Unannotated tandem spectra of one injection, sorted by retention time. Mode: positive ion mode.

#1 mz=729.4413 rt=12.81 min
287.1991 [12] / 288.2010 [2] / 301.2142 [20] / 302.2192 [3] /
319.2261 [21] / 320.2320 [5] / 333.2038 [7] / 347.2208 [64] /
348.2242 [12] / 349.2251 [3] / 351.2145 [6] / 365.2315 [100] /
366.2354 [21] / 367.2329 [3]

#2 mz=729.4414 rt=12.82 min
287.1989 [13] / 288.2036 [3] / 301.2154 [18] / 302.2193 [3] /
305.2091 [2] / 319.2265 [20] / 320.2289 [3] / 333.2026 [6] /
347.2205 [61] / 348.2258 [14] / 351.2165 [3] / 365.2313 [100] /
366.2354 [22] / 367.2406 [3]

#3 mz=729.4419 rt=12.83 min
287.1991 [12] / 288.2040 [3] / 301.2155 [18] / 302.2191 [4] /
305.2108 [2] / 319.2246 [20] / 320.2301 [5] / 333.2037 [7] /
347.2205 [65] / 348.2264 [15] / 351.2151 [3] / 365.2314 [100] /
366.2352 [22] / 367.2321 [2]

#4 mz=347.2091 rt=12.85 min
93.0685 [28] / 95.0855 [37] / 109.1006 [42] / 131.0854 [30] /
145.1017 [42] / 147.0811 [29] / 159.1158 [31] / 213.1633 [29] /
269.1887 [31] / 281.0439 [34] / 288.0589 [33] / 312.0602 [47] /
313.0663 [45] / 315.0500 [28] / 329.0645 [58] / 330.0714 [84] /
331.0752 [56] / 345.0971 [100]

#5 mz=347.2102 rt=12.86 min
81.0697 [27] / 109.1005 [37] / 119.0856 [31] / 133.1006 [30] /
145.1020 [49] / 147.0829 [36] / 159.1144 [28] / 189.1279 [28] /
213.1617 [38] / 281.0451 [30] / 287.0547 [28] / 312.0640 [45] /
313.0624 [58] / 315.0490 [33] / 329.0660 [56] / 330.0710 [100] /
331.0750 [61] / 345.0960 [96]

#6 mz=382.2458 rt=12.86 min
131.0870 [17] / 145.1000 [25] / 147.0815 [17] / 159.1143 [10] /
161.0962 [9] / 187.1465 [8] / 189.1259 [13] / 213.1606 [9] /
241.1928 [10] / 251.1761 [11] / 259.2072 [20] / 269.1878 [37] /
287.1997 [100] / 288.2024 [21] / 301.2160 [61] / 302.2204 [13] /
305.2065 [16] / 319.2279 [23]

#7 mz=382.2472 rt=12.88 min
107.0469 [7] / 131.0854 [16] / 137.0948 [7] / 145.0994 [13] /
147.0806 [15] / 171.1153 [7] / 187.1485 [6] / 189.1273 [6] /
213.1607 [7] / 241.1922 [15] / 259.2057 [24] / 269.1880 [35] /
270.1888 [7] / 287.2007 [100] / 288.2019 [16] / 301.2149 [64] /
302.2227 [9] / 319.2234 [19]

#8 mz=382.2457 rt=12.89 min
131.0869 [9] / 145.1012 [19] / 147.0805 [10] / 147.1143 [8] /
161.0954 [9] / 189.1236 [10] / 213.1659 [9] / 241.1915 [14] /
251.1799 [8] / 259.2068 [22] / 269.1885 [31] / 270.1888 [11] /
287.2000 [100] / 288.2021 [15] / 301.2159 [61] / 302.2208 [8] /
317.2094 [8] / 319.2285 [20]

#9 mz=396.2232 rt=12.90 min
129.0924 [5] / 159.0782 [9] / 213.1328 [5] / 215.1647 [7] /
243.1364 [8] / 255.1749 [10] / 271.1643 [7] / 273.1758 [12] /
283.1652 [6] / 284.1691 [6] / 287.2074 [6] / 301.1890 [10] /
315.1954 [10] / 329.1766 [11] / 361.2007 [17] / 377.2615 [100] /
378.2607 [36] / 379.2603 [7]

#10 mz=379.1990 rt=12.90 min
121.0631 [24] / 131.0913 [22] / 147.0813 [78] / 148.0802 [23] /
157.0997 [22] / 187.1107 [21] / 233.1170 [26] / 255.1731 [39] /
269.1870 [23] / 285.1838 [28] / 287.2018 [76] / 294.1857 [21] /
301.2136 [59] / 303.1950 [28] / 317.2073 [36] / 329.1779 [31] /
361.1957 [22] / 377.2633 [100]

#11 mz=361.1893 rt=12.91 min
119.0861 [5] / 121.0662 [23] / 123.1100 [6] / 129.0962 [4] /
147.0796 [100] / 148.0823 [5] / 159.1192 [7] / 161.0932 [7] /
175.1121 [7] / 177.1222 [5] / 187.1140 [10] / 233.1161 [17] /
255.1773 [6] / 267.1725 [4] / 283.1693 [6] / 285.1818 [8] /
301.1824 [5] / 317.2084 [6]

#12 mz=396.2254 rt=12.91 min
129.0863 [11] / 137.1308 [11] / 175.1109 [10] / 213.1659 [8] /
217.1611 [8] / 227.1446 [7] / 255.1755 [11] / 273.1869 [8] /
283.1707 [12] / 301.1822 [13] / 303.1877 [8] / 311.1695 [8] /
329.1729 [13] / 361.1947 [23] / 362.1926 [8] / 377.2602 [100] /
378.2607 [22] / 378.3155 [12]

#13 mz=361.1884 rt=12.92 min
105.0684 [8] / 121.0657 [21] / 131.0829 [9] / 147.0803 [100] /
159.1167 [18] / 161.0953 [9] / 177.0899 [7] / 177.1251 [10] /
187.1102 [26] / 215.1040 [7] / 233.1162 [43] / 234.1205 [7] /
255.1747 [10] / 257.1874 [8] / 267.1763 [7] / 283.1724 [12] /
285.1827 [9] / 317.2077 [7]

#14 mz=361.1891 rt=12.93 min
81.0681 [10] / 121.0649 [20] / 131.0849 [11] / 135.0821 [8] /
147.0794 [100] / 148.0817 [9] / 157.0994 [7] / 159.0813 [9] /
159.1178 [21] / 161.0968 [8] / 187.1107 [40] / 205.0881 [11] /
215.1058 [16] / 233.1165 [94] / 234.1198 [13] / 255.1739 [12] /
283.1646 [13] / 285.1857 [14]

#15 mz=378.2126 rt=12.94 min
131.0830 [8] / 147.0803 [13] / 159.1150 [12] / 169.1015 [6] /
187.1110 [19] / 215.1042 [9] / 233.1159 [100] / 234.1202 [17] /
255.1738 [9] / 283.1703 [14] / 293.1810 [9] / 301.1804 [12] /
302.1852 [11] / 329.1756 [35] / 330.1743 [6] / 345.2134 [7] /
347.1847 [22] / 376.2607 [48]

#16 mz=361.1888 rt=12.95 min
117.0695 [6] / 121.0659 [5] / 131.0848 [12] / 147.0797 [21] /
159.1164 [20] / 177.0919 [4] / 187.1107 [33] / 188.1172 [4] /
205.0876 [8] / 205.1181 [4] / 215.1067 [14] / 233.1173 [100] /
234.1188 [14] / 237.1616 [7] / 255.1764 [8] / 283.1699 [7] /
301.1771 [6] / 329.1771 [5]

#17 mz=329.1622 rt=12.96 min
81.0713 [16] / 95.0854 [13] / 105.0696 [26] / 117.0692 [68] /
119.0897 [12] / 131.0842 [70] / 145.0671 [13] / 145.1010 [13] /
157.0978 [12] / 159.1172 [73] / 160.1202 [24] / 169.1002 [22] /
171.1160 [20] / 177.0933 [12] / 187.1107 [100] / 205.0848 [27] /
215.1068 [19] / 233.1141 [52]

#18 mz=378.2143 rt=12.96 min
131.0839 [5] / 147.0811 [5] / 159.1163 [8] / 187.1096 [12] /
215.1035 [5] / 233.1165 [100] / 234.1213 [11] / 237.1642 [4] /
255.1719 [7] / 267.1689 [4] / 283.1639 [12] / 285.1879 [4] /
301.1783 [10] / 302.1826 [6] / 329.1722 [26] / 330.1747 [6] /
347.1866 [14] / 376.2594 [25]

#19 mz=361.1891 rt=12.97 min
117.0704 [8] / 121.0652 [4] / 131.0853 [11] / 147.0806 [12] /
159.1157 [19] / 177.0914 [5] / 187.1122 [29] / 188.1150 [5] /
205.0867 [8] / 205.1210 [5] / 215.1046 [13] / 233.1169 [100] /
234.1185 [14] / 237.1626 [4] / 255.1763 [7] / 283.1660 [9] /
301.1804 [5] / 329.1772 [6]

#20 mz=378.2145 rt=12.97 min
131.0844 [4] / 147.0800 [4] / 159.1168 [7] / 177.0917 [4] /
187.1125 [14] / 205.0869 [5] / 215.1056 [6] / 233.1167 [100] /
234.1220 [11] / 255.1734 [7] / 283.1683 [14] / 285.1841 [4] /
301.1784 [12] / 302.1855 [6] / 329.1739 [27] / 330.1807 [5] /
347.1819 [15] / 376.2585 [16]

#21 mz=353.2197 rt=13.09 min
121.1020 [17] / 133.1059 [18] / 135.1137 [19] / 159.1207 [36] /
173.1304 [14] / 187.1589 [13] / 189.1263 [14] / 205.1178 [15] /
213.1590 [18] / 229.1962 [44] / 231.1748 [19] / 239.1779 [14] /
257.1885 [66] / 259.1717 [51] / 275.2018 [100] / 276.2023 [31] /
285.1824 [22] / 303.1989 [16]

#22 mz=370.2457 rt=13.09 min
95.0840 [8] / 117.0682 [11] / 149.1318 [13] / 189.1254 [11] /
229.1934 [10] / 231.2038 [12] / 255.1734 [22] / 257.1859 [43] /
258.1866 [8] / 259.1682 [29] / 260.1689 [8] / 273.1927 [8] /
275.1975 [100] / 276.2089 [19] / 283.1655 [18] / 285.1840 [25] /
303.1936 [44] / 321.2094 [15]

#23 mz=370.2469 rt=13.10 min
151.1109 [9] / 205.1258 [11] / 229.1884 [13] / 239.1743 [9] /
255.1723 [12] / 256.1775 [8] / 257.1905 [27] / 258.1957 [14] /
259.1704 [31] / 260.1765 [8] / 275.2018 [100] / 276.2041 [29] /
283.1841 [8] / 284.1705 [8] / 285.1852 [27] / 303.1940 [41] /
321.2042 [13] / 322.2024 [7]

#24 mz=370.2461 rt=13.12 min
95.0855 [7] / 117.0697 [9] / 149.1285 [6] / 229.1956 [6] /
231.1727 [7] / 239.1751 [6] / 255.1739 [8] / 257.1866 [45] /
258.1897 [8] / 259.1697 [22] / 273.1837 [9] / 275.1999 [100] /
276.2007 [16] / 283.1663 [7] / 285.1840 [18] / 286.1854 [6] /
303.1983 [25] / 321.2066 [12]

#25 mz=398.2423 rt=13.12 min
119.0883 [12] / 125.0965 [6] / 143.0791 [12] / 211.1489 [8] /
229.1580 [29] / 239.1750 [10] / 257.1870 [13] / 275.1871 [12] /
276.2541 [6] / 285.1841 [37] / 289.2143 [100] / 290.2216 [26] /
303.1889 [8] / 304.2218 [6] / 312.7835 [7] / 317.2115 [40] /
318.2159 [9] / 335.2180 [7]

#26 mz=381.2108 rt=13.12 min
145.0997 [22] / 147.0808 [18] / 201.1658 [17] / 229.1573 [66] /
257.1877 [27] / 267.1758 [13] / 269.1866 [19] / 275.2022 [18] /
283.1658 [21] / 285.1848 [25] / 289.2143 [100] / 290.2134 [29] /
299.1860 [20] / 301.2027 [25] / 317.2016 [23] / 319.1895 [12] /
320.1894 [13] / 329.2099 [12]

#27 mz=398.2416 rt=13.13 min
139.1136 [5] / 157.1253 [5] / 201.1207 [4] / 201.1587 [5] /
207.1258 [6] / 229.1602 [28] / 230.1524 [6] / 257.1878 [18] /
275.2016 [7] / 285.1845 [18] / 286.1816 [11] / 289.2178 [100] /
290.2121 [18] / 291.2265 [8] / 301.1707 [6] / 303.1908 [8] /
317.2155 [24] / 318.2094 [7]

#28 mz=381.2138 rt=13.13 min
119.0894 [10] / 145.0997 [22] / 177.1258 [11] / 201.1595 [11] /
211.1498 [12] / 229.1581 [63] / 230.1606 [17] / 257.1886 [32] /
267.1693 [10] / 269.1872 [19] / 273.1765 [11] / 275.2054 [16] /
285.1880 [32] / 289.2160 [100] / 290.2199 [28] / 301.2052 [13] /
317.2099 [21] / 319.1906 [18]

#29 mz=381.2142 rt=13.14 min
119.0846 [13] / 145.1017 [12] / 187.1447 [9] / 201.1644 [17] /
219.1365 [10] / 227.1727 [8] / 229.1576 [67] / 230.1600 [15] /
239.1777 [14] / 257.1887 [25] / 267.1771 [11] / 274.1891 [9] /
275.2004 [17] / 285.1839 [40] / 289.2145 [100] / 290.2160 [21] /
299.2015 [13] / 317.2104 [16]

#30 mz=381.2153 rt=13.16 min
121.0968 [10] / 145.1015 [12] / 199.1447 [10] / 201.1602 [11] /
229.1589 [48] / 230.1743 [8] / 239.1766 [14] / 245.1565 [9] /
257.1909 [16] / 258.1865 [11] / 285.1838 [32] / 286.1831 [9] /
287.1984 [9] / 289.2158 [100] / 290.2208 [15] / 299.2007 [14] /
301.2119 [11] / 317.2085 [17]

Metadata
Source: Eremophila simulans
Instrument: micrOTOF-Q II
Preparation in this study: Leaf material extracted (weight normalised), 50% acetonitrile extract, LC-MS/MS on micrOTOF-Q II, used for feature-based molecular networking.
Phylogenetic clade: h12
Material: leaf extract
Setting: eremean
Title: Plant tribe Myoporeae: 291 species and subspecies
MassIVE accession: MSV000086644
